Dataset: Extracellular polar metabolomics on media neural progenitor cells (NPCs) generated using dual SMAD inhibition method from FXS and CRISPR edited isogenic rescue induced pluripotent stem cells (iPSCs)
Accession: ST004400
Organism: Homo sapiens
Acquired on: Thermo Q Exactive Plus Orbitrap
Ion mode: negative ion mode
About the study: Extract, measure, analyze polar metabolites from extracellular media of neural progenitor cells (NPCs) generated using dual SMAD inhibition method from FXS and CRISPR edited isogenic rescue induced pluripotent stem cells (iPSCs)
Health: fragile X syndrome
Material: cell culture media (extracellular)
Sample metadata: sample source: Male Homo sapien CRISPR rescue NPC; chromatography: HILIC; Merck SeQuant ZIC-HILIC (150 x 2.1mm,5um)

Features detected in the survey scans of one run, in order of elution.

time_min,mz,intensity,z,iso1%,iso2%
15.94,110.974,7.5e4,-,-,-
15.96,162.055,7.7e4,-,-,-
16.01,134.041,3.5e5,-,-,-
16.01,406.925,7.6e4,-,-,-
16.03,74.992,2.4e5,-,-,-
16.03,274.891,1.1e5,-,-,-
16.06,134.051,3.2e5,-,-,-
16.06,131.038,9.3e4,-,-,-
16.08,100.003,8.5e4,-,-,-
16.11,133.051,6.5e5,-,-,-
16.11,138.030,1.4e5,-,-,-
16.11,177.041,9.8e4,-,-,-
16.11,134.071,9.4e4,-,-,-
16.11,161.082,9.0e4,-,-,-
16.11,151.062,8.6e4,-,-,-
16.11,203.093,7.4e4,-,-,-
16.13,94.003,1.4e5,-,-,-
16.13,158.035,9.0e4,-,-,-
16.15,134.051,3.5e5,-,-,-
16.15,205.073,1.0e5,-,-,-
16.20,134.041,3.8e5,-,-,-
16.20,134.096,1.4e5,-,-,-
16.20,134.031,1.1e5,-,-,-
16.20,94.982,9.4e4,-,-,-
16.20,177.902,8.0e4,-,-,-
16.23,133.050,6.8e5,-,-,-
16.23,133.998,8.8e4,-,-,-
16.27,134.059,1.3e5,-,-,-
16.27,119.060,9.8e4,-,-,-
16.27,98.035,7.6e4,-,-,-
16.37,134.097,9.2e4,-,-,-
16.39,134.031,1.1e5,-,-,-
